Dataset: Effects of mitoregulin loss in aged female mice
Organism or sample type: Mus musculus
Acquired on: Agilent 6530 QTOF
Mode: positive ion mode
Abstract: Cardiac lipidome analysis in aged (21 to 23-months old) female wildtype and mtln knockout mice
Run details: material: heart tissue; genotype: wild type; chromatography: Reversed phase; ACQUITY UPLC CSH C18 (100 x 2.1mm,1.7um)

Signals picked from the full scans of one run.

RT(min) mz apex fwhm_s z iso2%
1.25 530.345 4.2e3 11 - -
1.25 620.392 1.9e3 19 - -
1.26 250.118 1.8e4 10 - -
1.26 664.326 4.6e3 11 1 -
1.26 576.362 3.1e3 6 - -
1.26 269.111 2.1e3 5 - -
1.27 344.277 1.2e4 11 1 -
1.27 476.267 7.9e3 20 1 -
1.27 894.568 7.7e3 19 1 -
1.27 332.873 6.6e3 11 3 -
1.27 527.858 3.1e3 7 - -
1.27 533.320 3.1e3 14 - -
1.27 374.259 2.6e3 9 - -
1.29 1309.786 5.8e3 9 1 35
1.29 681.355 3.2e3 7 1 -
1.29 819.504 2.2e3 23 - -
1.29 836.428 2.2e3 13 - -
1.30 797.521 1.7e4 33 - -
1.30 459.250 1.3e4 22 - -
1.30 288.290 1.0e4 16 1 -
1.30 483.251 6.1e3 16 - -
1.30 528.303 3.0e3 7 - -
1.30 256.223 2.3e3 14 - -
1.30 136.083 2.3e3 14 - -
1.30 421.247 2.0e3 6 - -
1.31 532.665 3.3e3 18 - -
1.31 774.977 2.2e3 12 2 -
1.31 658.947 1.9e3 17 - -
1.32 796.989 1.6e4 18 1 -
1.32 724.473 2.1e3 13 - -
1.33 532.323 1.4e4 20 - -
1.33 661.386 3.7e3 14 - -
1.33 256.179 2.8e3 9 - -
1.33 398.999 2.7e3 20 - -
1.35 531.663 1.6e4 21 3 -
1.35 750.526 5.5e3 16 1 -
1.35 409.342 4.5e3 14 1 -
1.35 256.177 3.5e3 12 - -
1.35 677.417 2.6e3 18 - -
1.35 420.278 2.2e3 6 - -
1.35 374.251 2.0e3 11 - -
1.35 659.447 1.9e3 14 - -
1.36 1448.924 1.3e4 11 1 40
1.36 486.340 3.7e3 5 - -
1.36 930.546 3.4e3 15 1 48
1.36 557.860 2.7e3 17 - -
1.36 250.848 2.5e3 10 - -
1.36 819.002 2.4e3 19 - -
1.36 676.425 2.3e3 17 2 -
1.36 467.278 2.0e3 7 - -
1.36 390.259 2.0e3 9 - -
1.37 498.991 4.4e3 14 - -
1.37 402.228 2.0e3 9 - -
1.38 446.282 2.3e4 13 - -
1.38 702.955 2.0e4 14 2 -
1.38 468.973 1.9e4 16 3 -
1.38 429.228 1.1e4 14 - -
1.38 465.778 6.8e3 10 2 -
1.38 363.490 6.7e3 15 - -
1.38 353.754 5.1e3 13 2 -
1.38 352.237 3.0e3 21 - -
1.39 363.242 1.5e4 16 - -
1.39 363.744 2.9e3 11 - -
1.39 385.202 2.2e3 13 - -
1.39 748.484 2.1e3 23 - -
1.39 477.279 1.8e3 11 - -
1.40 647.369 1.8e4 9 1 41
1.40 742.476 7.1e3 9 - -
1.40 372.741 6.4e3 11 2 -
1.40 331.215 4.0e3 9 - -
1.40 704.460 3.7e3 24 - -
1.40 744.468 3.6e3 10 - -
1.40 351.979 3.4e3 13 - -
1.40 541.858 2.9e3 33 - -
1.40 443.209 2.6e3 7 - -
1.40 860.460 2.1e3 6 - -
1.40 325.188 1.8e3 8 - -
1.42 371.743 1.4e4 10 2 -
1.42 262.840 6.8e3 10 3 -
1.42 447.260 6.1e3 26 - -
1.42 830.529 4.3e3 11 1 48
1.42 743.457 4.3e3 10 - -
1.42 324.189 4.0e3 11 2 -
1.42 283.166 3.8e3 19 - -
1.43 362.988 1.5e4 17 - -
1.43 263.506 2.8e3 12 - -
1.43 246.117 2.6e3 9 - -
1.43 603.359 1.8e3 6 - -
1.44 474.263 2.2e4 9 - -
1.44 632.879 1.8e4 11 2 -
1.44 245.110 1.2e4 10 - -
1.44 457.224 7.0e3 11 - -
1.44 558.352 3.9e3 9 - -
1.44 457.288 3.9e3 11 - -
1.44 612.884 3.1e3 48 2 -
1.44 528.310 2.8e3 15 - -
1.44 422.256 2.6e3 9 3 -
1.44 596.404 2.4e3 13 2 -
1.44 381.222 2.4e3 6 - -
1.45 378.239 9.6e3 9 1 -
1.45 544.327 5.1e3 11 1 -
1.46 755.470 2.6e4 9 1 14
1.46 574.367 4.4e3 12 2 -
1.46 534.834 3.6e3 10 2 -
1.46 414.320 3.3e3 11 - -
1.46 600.263 2.9e3 28 1 -
1.46 527.849 2.5e3 8 - -
1.46 619.387 2.2e3 16 - -
1.46 610.870 1.9e3 10 - -
1.48 298.201 1.5e4 21 1 -
1.48 478.222 4.7e3 9 - -
1.48 616.348 3.6e3 10 1 -
1.48 529.250 2.5e3 9 - -
1.48 630.384 2.2e3 12 - -
1.48 610.866 2.1e3 9 - -
1.48 480.219 2.0e3 6 - -
1.49 475.278 1.0e4 16 3 -
1.49 378.741 4.2e3 9 2 -
1.49 444.259 3.3e3 9 - -
1.49 1207.793 3.1e3 9 1 -
1.50 604.402 2.9e4 11 2 -
1.50 423.358 1.2e4 11 1 -
1.50 354.266 1.8e3 4 - -
1.51 497.797 1.5e4 11 - -
1.51 994.584 1.4e4 10 1 -
1.51 498.313 1.3e4 19 - -
1.51 403.271 9.0e3 9 3 -
1.51 910.564 7.4e3 50 1 -
1.51 119.125 7.2e3 174 - -
1.51 582.384 4.7e3 31 2 -
1.51 352.318 2.4e3 16 - -
1.51 295.194 2.0e3 5 - -
1.52 445.331 3.3e3 13 - -
1.52 486.332 2.4e3 12 - -
1.52 296.119 2.0e3 9 - -
1.53 812.422 1.2e4 9 1 14
1.53 441.291 5.2e3 32 - -
1.53 458.225 4.8e3 6 - -
1.53 536.323 3.5e3 5 - -
1.53 345.233 2.6e3 6 - -
1.53 579.677 2.3e3 17 3 -
1.53 527.840 2.2e3 6 - -
1.53 279.117 2.0e3 9 - -
1.56 405.787 2.1e3 4 - -
1.56 500.318 1.9e3 12 - -
1.57 588.379 1.2e4 34 3 -
1.57 542.340 2.8e3 21 - -
1.57 421.219 1.9e3 12 - -
1.57 339.154 1.8e3 11 - -
1.58 881.562 3.9e3 38 2 -
1.58 346.226 2.1e3 6 - -
1.58 313.083 1.9e3 8 - -
1.59 266.150 1.1e4 9 1 -
1.59 440.330 3.3e3 11 - -
1.59 573.704 2.8e3 39 - -
1.59 603.055 2.1e3 37 3 -
1.61 455.787 1.2e4 54 2 -
1.61 441.537 4.6e3 37 2 -
1.61 578.376 2.2e3 11 - -
1.61 386.255 1.9e3 12 - -
1.62 588.045 1.1e4 36 - -
1.62 590.380 4.0e3 16 2 -
1.63 712.416 1.9e4 17 2 -
1.64 474.281 7.9e3 11 - -
1.64 405.526 5.6e3 4 - -
1.64 536.331 5.4e3 8 3 -
1.64 592.717 5.0e3 50 3 -
1.64 803.997 4.8e3 18 2 -
1.64 727.435 2.4e3 8 - -
1.64 502.985 2.2e3 37 - -
1.64 300.324 2.0e3 11 - -
1.64 466.293 2.0e3 8 - -
1.64 356.347 2.0e3 10 - -
1.65 607.369 7.4e3 11 2 -
1.65 602.720 2.1e3 44 - -
1.65 405.914 1.9e3 7 - -
1.67 251.127 4.1e3 9 - -
1.67 573.370 2.9e3 46 - -
1.67 713.920 2.6e3 18 - -
1.67 385.202 2.4e3 11 - -
1.68 589.377 6.6e3 19 2 -
1.68 457.270 4.2e3 5 - -
1.68 445.040 2.5e3 42 - -
1.68 407.184 1.9e3 8 - -
1.69 1279.777 2.3e4 9 1 30
1.69 485.336 4.4e3 4 - -
1.69 364.284 3.7e3 9 - -
1.69 470.302 3.5e3 28 1 -
1.69 378.298 3.2e3 6 - -
1.69 458.251 2.6e3 8 - -
1.69 263.129 1.8e3 16 - -
1.70 414.227 1.7e4 9 - -
1.70 294.207 1.4e4 9 1 -
1.70 524.478 7.8e3 13 - -
1.70 394.519 4.3e3 18 - -
1.70 503.114 3.3e3 12 1 -
1.70 444.789 2.2e3 43 - -
1.70 320.702 2.1e3 7 - -
1.70 252.166 1.9e3 22 - -
1.71 681.950 1.1e4 65 - -
